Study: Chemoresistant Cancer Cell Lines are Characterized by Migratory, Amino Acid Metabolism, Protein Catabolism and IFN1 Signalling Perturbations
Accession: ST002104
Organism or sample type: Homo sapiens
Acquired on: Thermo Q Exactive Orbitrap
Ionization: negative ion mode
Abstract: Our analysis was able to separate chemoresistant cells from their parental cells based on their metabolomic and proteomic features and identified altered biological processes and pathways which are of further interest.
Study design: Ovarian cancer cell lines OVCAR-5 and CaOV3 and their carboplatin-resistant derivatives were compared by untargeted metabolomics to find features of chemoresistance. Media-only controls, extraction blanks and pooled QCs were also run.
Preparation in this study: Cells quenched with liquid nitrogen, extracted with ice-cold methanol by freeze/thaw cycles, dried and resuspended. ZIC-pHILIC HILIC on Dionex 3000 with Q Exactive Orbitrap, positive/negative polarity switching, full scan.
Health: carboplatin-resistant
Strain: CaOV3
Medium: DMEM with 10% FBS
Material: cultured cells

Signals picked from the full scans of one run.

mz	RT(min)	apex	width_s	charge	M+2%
394.6953	7.49	1.7e6	10	-	-
487.3050	7.49	1.0e6	33	1	30
483.6280	7.49	8.3e5	8	-	-
485.6257	7.49	5.5e5	7	-	-
579.5278	7.50	5.9e5	14	-	-
492.5936	7.52	2.3e6	34	-	-
147.0660	7.52	2.1e6	18	1	-
490.5955	7.52	2.0e6	25	-	-
494.5914	7.52	2.0e6	14	-	-
565.5582	7.52	9.6e5	49	-	-
583.5241	7.52	8.9e5	11	-	-
581.5258	7.52	8.7e5	15	-	-
246.0074	7.52	6.8e5	15	-	-
488.5978	7.52	6.5e5	25	-	-
496.5892	7.52	6.3e5	23	-	-
561.5619	7.53	1.2e6	49	-	-
138.0557	7.53	7.0e5	25	-	-
210.8821	7.53	6.0e5	23	-	-
208.8839	7.55	7.5e5	16	-	-
585.2031	7.59	1.6e6	70	1	-
587.2005	7.61	1.9e6	69	1	39
563.5601	7.61	1.6e6	49	-	-
308.7803	7.61	1.4e6	21	-	-
310.7782	7.61	8.3e5	17	-	-
397.7123	7.61	5.8e5	25	-	-
137.0353	7.61	5.8e5	13	-	-
219.8475	7.62	2.2e6	17	-	-
217.8496	7.62	1.6e6	20	-	-
248.0229	7.62	9.4e5	15	-	-
221.8453	7.62	9.3e5	15	-	-
306.7823	7.62	8.0e5	24	-	-
189.8370	7.62	6.9e5	17	-	-
133.0415	7.62	5.7e5	11	-	-
89.0241	7.64	3.5e6	5	-	-
267.0903	7.64	5.8e5	13	-	-
191.0823	7.67	1.1e6	15	-	-
89.0242	7.68	3.8e6	10	-	-
150.0557	7.74	2.5e6	15	1	-
345.1259	7.74	2.4e6	11	1	-
675.3886	7.74	1.3e6	25	-	-
281.0874	7.74	7.2e5	14	-	-
344.1292	7.74	5.9e5	11	-	-
265.9647	7.76	2.4e6	16	1	79
144.0299	7.76	1.8e6	17	1	-
247.9988	7.76	9.3e5	14	-	-
337.1401	7.76	6.1e5	12	1	-
176.0561	7.79	1.6e6	15	-	-
399.2132	7.79	6.1e5	12	-	-
387.1766	7.80	1.2e6	16	-	-
87.0448	7.82	3.5e6	18	-	-
177.0224	7.82	2.6e6	15	1	-
613.3878	7.82	2.5e6	25	1	-
515.3271	7.82	1.1e6	42	-	-
478.6235	7.82	8.3e5	84	-	-
255.0884	7.85	2.4e6	19	1	-
160.0976	7.85	2.2e6	15	1	-
204.0332	7.85	7.2e5	12	-	-
204.0874	7.88	1.6e6	14	-	-
186.1496	7.90	3.7e6	15	-	-
248.1500	7.90	9.0e5	14	-	-
523.2862	7.90	7.0e5	11	1	-
514.3245	7.91	3.3e6	68	-	-
479.1958	7.96	1.7e6	19	1	8
203.0017	7.96	1.6e6	15	-	-
133.9915	7.96	1.6e6	13	-	-
105.9356	7.97	2.8e6	158	-	-
586.3273	7.97	5.8e5	11	-	-
334.6570	8.00	9.2e5	46	-	-
330.6618	8.05	1.4e6	48	-	-
474.6275	8.06	4.5e6	100	-	-
472.6295	8.06	4.0e6	100	-	-
405.6586	8.06	3.1e6	91	-	-
399.6651	8.06	2.2e6	91	-	-
470.6314	8.06	1.8e6	90	-	-
332.6593	8.06	1.4e6	46	-	-
238.7561	8.06	1.2e6	61	-	-
407.6563	8.06	9.5e5	84	-	-
476.6255	8.08	2.5e6	94	1	-
94.9804	8.08	1.4e6	317	-	-
328.6642	8.08	6.8e5	28	-	-
252.0873	8.09	2.4e6	13	-	-
154.0143	8.14	8.9e5	14	-	-
164.0350	8.14	7.0e5	12	-	-
204.0662	8.17	3.5e6	14	-	-
384.6996	8.17	6.1e5	122	-	-
192.0334	8.18	6.1e5	16	-	-
188.0349	8.24	6.0e5	15	-	-
214.7976	8.27	2.9e6	51	-	-
161.0453	8.27	7.8e5	23	-	-
96.9354	8.30	1.9e6	108	-	-
186.0404	8.30	7.2e5	12	-	-
103.0398	8.32	4.6e6	13	-	-
318.7235	8.33	1.2e6	103	-	-
89.0242	8.35	4.4e6	8	-	-
212.7999	8.35	2.1e6	49	-	-
389.6909	8.35	1.1e6	120	-	-
218.0675	8.35	9.5e5	11	-	-
210.9157	8.35	7.5e5	9	-	-
216.7951	8.36	1.7e6	54	-	-
180.0381	8.36	8.2e5	12	-	-
208.9181	8.38	9.5e5	10	-	-
291.0982	8.41	7.8e5	14	-	-
89.0242	8.44	4.4e6	18	-	-
300.7582	8.46	8.9e5	107	-	-
160.0612	8.47	2.4e6	15	-	-
98.9336	8.47	9.3e5	105	-	-
204.8376	8.52	5.8e5	49	-	-
259.1195	8.53	6.4e5	15	-	-
317.9989	8.55	1.5e6	45	-	-
316.0012	8.56	2.2e6	43	-	-
240.0852	8.58	8.2e5	15	-	-
218.0809	8.59	6.0e5	15	-	-
221.1039	8.61	7.7e5	15	-	-
88.0401	8.61	5.9e5	20	-	-
445.1987	8.62	7.3e5	10	1	-
132.0122	8.64	3.9e6	16	1	7
146.0819	8.64	6.6e5	13	-	-
281.0986	8.65	2.5e6	15	1	-
570.2115	8.68	3.8e6	11	1	-
209.8274	8.70	2.5e6	158	-	-
175.0471	8.71	1.8e6	16	-	-
295.7680	8.71	1.0e6	116	-	-
196.0724	8.73	1.8e6	15	1	-
407.0078	8.73	1.1e6	15	1	34
364.7698	8.73	6.9e5	14	-	-
373.0831	8.74	1.3e6	20	1	-
803.4367	8.74	5.7e5	12	-	-
273.1241	8.76	1.2e6	13	1	-
137.0717	8.76	5.9e5	12	-	-
413.0228	8.77	1.6e6	19	1	51
405.0101	8.77	1.2e6	15	1	-
275.8372	8.77	8.7e5	14	-	-
117.0343	8.77	8.4e5	10	-	-
273.8395	8.77	7.2e5	14	-	-
473.8332	8.77	6.1e5	17	-	-
310.1103	8.85	7.2e5	15	-	-
189.8644	8.89	7.5e5	124	-	-
293.7700	8.91	6.5e5	97	-	-
144.0299	8.94	1.7e6	13	-	-
288.1085	8.94	7.2e5	14	-	-
277.0172	8.95	1.3e6	15	-	-
171.0408	8.95	1.0e6	15	-	-
203.0671	8.97	1.3e6	15	-	-
296.0996	9.02	7.0e5	15	1	-
214.7976	9.03	3.0e6	21	-	-
118.8967	9.03	2.1e6	31	-	-
194.0455	9.03	7.6e5	14	-	-
317.7711	9.05	8.8e5	15	-	-
144.0663	9.08	2.5e6	18	-	-
332.6593	9.08	1.4e6	17	-	-
334.6571	9.08	8.9e5	15	-	-
129.0191	9.08	5.9e5	11	-	-
216.7951	9.09	1.7e6	24	-	-
330.6619	9.09	1.3e6	18	-	-
228.8384	9.09	8.2e5	15	-	-
235.0720	9.09	7.5e5	15	-	-
315.7730	9.09	6.4e5	15	-	-
212.7999	9.11	2.1e6	22	-	-
226.8405	9.12	1.0e6	15	-	-
146.9081	9.14	7.2e5	16	-	-
586.2062	9.18	6.1e5	27	-	-
148.0071	9.24	7.9e5	15	-	-
311.8434	9.26	6.1e5	18	-	-
309.8458	9.27	9.9e5	19	-	-
142.0506	9.32	2.1e6	15	-	-
193.9818	9.32	1.2e6	11	-	-
216.0872	9.32	1.1e6	19	-	-
185.1054	9.32	8.5e5	30	-	-
200.9838	9.32	7.9e5	11	-	-
514.3243	9.33	4.2e6	53	-	-
191.9836	9.33	2.5e6	14	-	-
209.9496	9.33	1.5e6	15	-	-
211.9473	9.33	1.0e6	15	-	-
190.0176	9.33	9.9e5	13	-	-
618.3528	9.35	1.7e6	15	1	11
487.3045	9.35	1.6e6	13	1	-
292.1398	9.36	4.4e6	27	1	-
166.0541	9.38	4.4e6	187	1	-
307.8481	9.38	6.6e5	17	-	-
563.3102	9.38	5.5e5	12	1	-
332.6592	9.45	1.0e6	12	-	-
589.1989	9.45	6.4e5	24	-	-
159.0296	9.45	5.7e5	15	-	-
185.8679	9.47	3.1e6	140	-	-
216.7951	9.47	1.1e6	11	-	-
176.0713	9.47	6.6e5	54	-	-
214.7976	9.48	2.1e6	13	-	-
212.7998	9.48	1.4e6	11	-	-
330.6617	9.48	9.0e5	10	-	-
334.6570	9.48	7.0e5	8	-	-
159.8865	9.48	5.6e5	35	-	-
410.0866	9.52	1.1e6	10	-	-
182.0536	9.53	1.7e6	15	-	-
740.4937	9.56	1.8e6	32	-	-
103.0398	9.56	1.3e6	35	-	-
425.1197	9.58	1.5e6	10	-	-
206.8357	9.58	6.4e5	108	-	-
196.0281	9.58	5.7e5	10	-	-
187.8661	9.59	2.9e6	143	-	-
677.4951	9.59	9.7e5	53	-	-
515.3272	9.61	1.2e6	41	-	-
306.0574	9.62	3.6e6	13	1	-
404.1303	9.62	9.1e5	14	-	-
199.0721	9.62	8.5e5	18	-	-
741.4964	9.62	7.7e5	25	-	-
248.0536	9.62	7.0e5	17	-	-
164.0443	9.64	1.3e6	5	-	-
341.0792	9.64	1.0e6	14	-	-
279.0384	9.64	6.4e5	9	-	-
147.0447	9.65	4.1e6	14	1	-
244.0047	9.65	2.1e6	15	1	-
164.0828	9.65	1.8e6	14	-	-
391.0690	9.65	1.1e6	13	-	-
164.0942	9.65	1.0e6	12	-	-
616.4073	9.65	8.0e5	14	-	-
350.9024	9.65	6.5e5	14	-	-
351.1319	9.67	1.6e6	13	1	-
329.1502	9.67	1.5e6	10	-	-
204.0637	9.67	9.8e5	16	-	-
165.0690	9.68	1.3e6	14	-	-
352.9001	9.68	9.3e5	11	-	-
345.0663	9.70	1.6e6	11	-	-
276.7987	9.70	1.2e6	136	-	-
246.0022	9.70	9.4e5	17	-	-
555.1427	9.70	8.5e5	8	1	65
437.0669	9.70	6.4e5	14	-	-
254.1032	9.70	6.0e5	17	-	-
278.7968	9.71	6.9e5	52	-	-
229.7904	9.71	6.9e5	25	-	-
174.0986	9.73	2.0e6	14	-	-
358.0766	9.73	8.2e5	12	-	-
347.0645	9.73	6.8e5	13	-	-
264.9709	9.73	5.9e5	14	-	-
224.8016	9.73	5.6e5	14	-	-
265.9650	9.74	1.0e6	15	-	-
315.0961	9.74	7.5e5	14	-	-
245.0775	9.76	1.2e6	11	-	-
161.0646	9.76	6.7e5	17	-	-
274.8006	9.77	1.1e6	99	-	-
301.0562	9.77	1.0e6	14	-	-
355.0350	9.77	7.7e5	16	-	-
410.1551	9.77	5.5e5	5	-	-
89.0133	9.79	1.9e6	5	-	-
258.0787	9.79	1.3e6	17	-	-
231.1234	9.79	8.1e5	14	-	-
350.8180	9.79	6.1e5	22	-	-
187.0699	9.79	5.8e5	10	-	-
259.8871	9.80	1.8e6	36	-	-
374.1204	9.80	1.4e6	10	-	-
323.6939	9.85	6.1e5	20	-	-
322.0405	9.86	7.3e5	13	-	-
348.8197	9.88	1.1e6	32	-	-
128.0507	9.88	9.4e5	8	-	-
216.7952	9.91	1.4e6	21	-	-
332.6595	9.91	1.3e6	16	-	-
806.5383	9.91	9.3e5	23	1	-
89.0145	9.92	4.5e6	15	-	-
238.7559	9.94	1.4e6	34	-	-
640.3818	9.94	1.1e6	5	-	-
187.0740	9.94	1.0e6	9	-	-
212.7999	9.95	1.9e6	18	-	-
330.6619	9.95	1.3e6	22	-	-
89.0182	9.97	4.0e6	6	-	-
89.0124	9.98	3.4e6	4	-	-
286.9378	9.98	1.4e6	22	-	-
334.6573	9.98	8.9e5	19	-	-
89.0359	10.00	3.0e6	5	-	-
257.8890	10.00	2.0e6	39	-	-
328.6639	10.00	5.6e5	13	-	-
214.7976	10.01	2.6e6	21	-	-
407.7943	10.01	8.3e5	12	-	-
88.6000	10.01	8.1e5	5	-	-
581.3742	10.01	6.4e5	22	-	-
368.7834	10.03	2.6e6	31	-	-
284.9397	10.03	1.8e6	24	-	-
205.8216	10.03	6.5e5	15	-	-
203.8240	10.03	6.3e5	10	-	-
639.3777	10.04	2.0e6	15	-	-
323.8314	10.04	9.7e5	16	-	-
370.7817	10.07	8.4e5	22	-	-
346.8214	10.07	7.9e5	28	-	-
300.7581	10.07	7.1e5	12	-	-
292.7498	10.07	6.4e5	12	-	-
390.1330	10.07	6.1e5	7	-	-
364.7873	10.09	2.1e6	40	-	-
455.7184	10.09	9.6e5	31	-	-
327.8268	10.09	8.6e5	19	-	-
146.0533	10.10	8.7e5	7	-	-
89.0458	10.13	8.8e5	14	-	-
581.1063	10.13	5.9e5	15	-	-
146.0456	10.15	4.5e6	15	-	-
89.0128	10.15	4.2e6	4	-	-
268.8876	10.15	2.1e6	27	-	-
114.0240	10.15	1.4e6	14	-	-
318.8613	10.15	9.2e5	19	-	-
403.7982	10.15	8.7e5	27	-	-
535.2888	10.16	4.6e6	16	-	-
418.8425	10.16	2.0e6	24	-	-
537.2878	10.16	1.7e6	20	-	-
233.9781	10.16	1.2e6	21	-	-
180.8524	10.16	1.1e6	17	-	-
115.0201	10.18	3.7e6	35	-	-
420.8401	10.18	2.6e6	24	-	-
266.8890	10.18	2.4e6	34	-	-
182.8496	10.18	1.4e6	11	-	-
188.8971	10.18	8.8e5	8	-	-
366.7853	10.20	3.3e6	42	-	-
128.0158	10.20	2.6e6	8	-	-
333.9067	10.20	1.2e6	19	-	-
146.0535	10.20	1.1e6	35	-	-
270.8852	10.20	6.7e5	14	-	-
536.2934	10.21	1.3e6	18	-	-
125.0008	10.21	9.4e5	20	-	-
98.9666	10.21	7.4e5	65	-	-
279.8507	10.23	2.9e6	37	-	-
87.0085	10.23	2.5e6	31	-	-
221.0116	10.23	2.4e6	14	-	-
761.4573	10.23	1.9e6	14	-	-
91.0398	10.23	1.8e6	8	-	-
130.1048	10.23	1.2e6	13	-	-
240.9777	10.23	8.8e5	8	-	-
181.0602	10.23	8.1e5	15	-	-
173.0062	10.23	7.2e5	12	-	-
188.0604	10.24	3.1e6	11	-	-
179.9550	10.24	2.9e6	29	-	-
89.0544	10.24	1.8e6	12	-	-
422.8392	10.24	1.6e6	16	-	-
89.0015	10.24	1.4e6	10	-	-
89.0458	10.24	1.3e6	16	-	-
130.0693	10.24	1.2e6	17	-	-
212.0079	10.24	8.0e5	6	-	-
219.0772	10.26	1.8e6	10	-	-
186.9224	10.26	1.5e6	32	-	-
89.0031	10.26	1.3e6	17	-	-
227.9852	10.26	1.2e6	9	-	-
210.0107	10.26	8.8e5	11	-	-
316.9180	10.26	8.8e5	13	-	-
201.0378	10.27	1.7e6	10	-	-
186.0539	10.27	9.2e5	6	-	-
229.9831	10.27	9.2e5	6	-	-
170.0791	10.27	8.2e5	10	-	-
133.0310	10.27	6.6e5	33	-	-
137.1041	10.29	3.5e6	13	-	-
227.0044	10.29	2.7e6	11	-	-
220.1186	10.29	1.7e6	13	-	-
291.1810	10.29	1.3e6	14	-	-
412.1273	10.29	1.3e6	9	-	-
221.8113	10.29	7.4e5	5	-	-
187.0736	10.29	7.1e5	9	-	-
89.4517	10.30	2.0e6	5	-	-
320.0435	10.32	3.1e6	8	1	58
88.5996	10.32	1.4e6	6	-	-
310.0965	10.32	1.2e6	14	-	-
168.9563	10.32	1.0e6	21	-	-
318.9158	10.32	1.0e6	15	-	-
203.8437	10.32	9.5e5	4	-	-
218.0858	10.32	9.0e5	8	-	-
88.9931	10.33	1.3e6	7	-	-
211.9964	10.33	1.0e6	13	-	-
129.0166	10.35	1.7e6	19	-	-
235.0390	10.35	1.3e6	5	-	-
112.9854	10.35	1.2e6	19	-	-
92.0672	10.36	8.3e5	12	-	-
128.0555	10.38	4.0e6	5	-	-
127.9815	10.38	1.8e6	19	-	-
128.0715	10.38	1.6e6	10	-	-
131.0848	10.38	8.3e5	17	-	-
127.3042	10.41	1.7e6	5	-	-
322.0007	10.41	1.1e6	5	-	-
183.1389	10.41	7.2e5	11	-	-
240.0483	10.42	2.5e6	25	-	-
279.0432	10.42	8.4e5	16	-	-
209.9656	10.42	7.8e5	21	-	-
229.9285	10.44	4.6e6	36	-	-
581.3741	10.45	1.1e6	21	-	-
98.9666	10.45	7.7e5	9	-	-
127.3056	10.47	2.2e6	4	-	-
128.7714	10.47	2.1e6	9	-	-
339.1223	10.47	1.8e6	23	-	-
134.0489	10.47	1.2e6	24	-	-
327.8270	10.47	1.1e6	24	-	-
176.0558	10.47	1.1e6	11	-	-
305.8996	10.47	7.3e5	8	-	-
318.8614	10.48	3.7e6	21	-	-
581.1077	10.48	3.1e6	24	-	-
403.7980	10.48	3.0e6	17	-	-
325.8291	10.48	2.1e6	18	-	-
298.8981	10.48	6.9e5	7	-	-
92.0674	10.48	6.8e5	21	-	-
405.7960	10.50	4.4e6	21	-	-
407.7942	10.50	2.7e6	19	-	-
320.0026	10.50	2.1e6	27	-	-
732.1321	10.50	1.5e6	21	-	-
315.8688	10.50	8.3e5	7	-	-
181.9432	10.50	7.4e5	6	-	-
128.0730	10.51	2.2e6	11	-	-
207.9673	10.51	1.6e6	27	-	-
883.1563	10.51	6.8e5	12	-	-
96.9353	10.51	5.9e5	7	-	-
470.0223	10.53	9.6e5	15	-	-
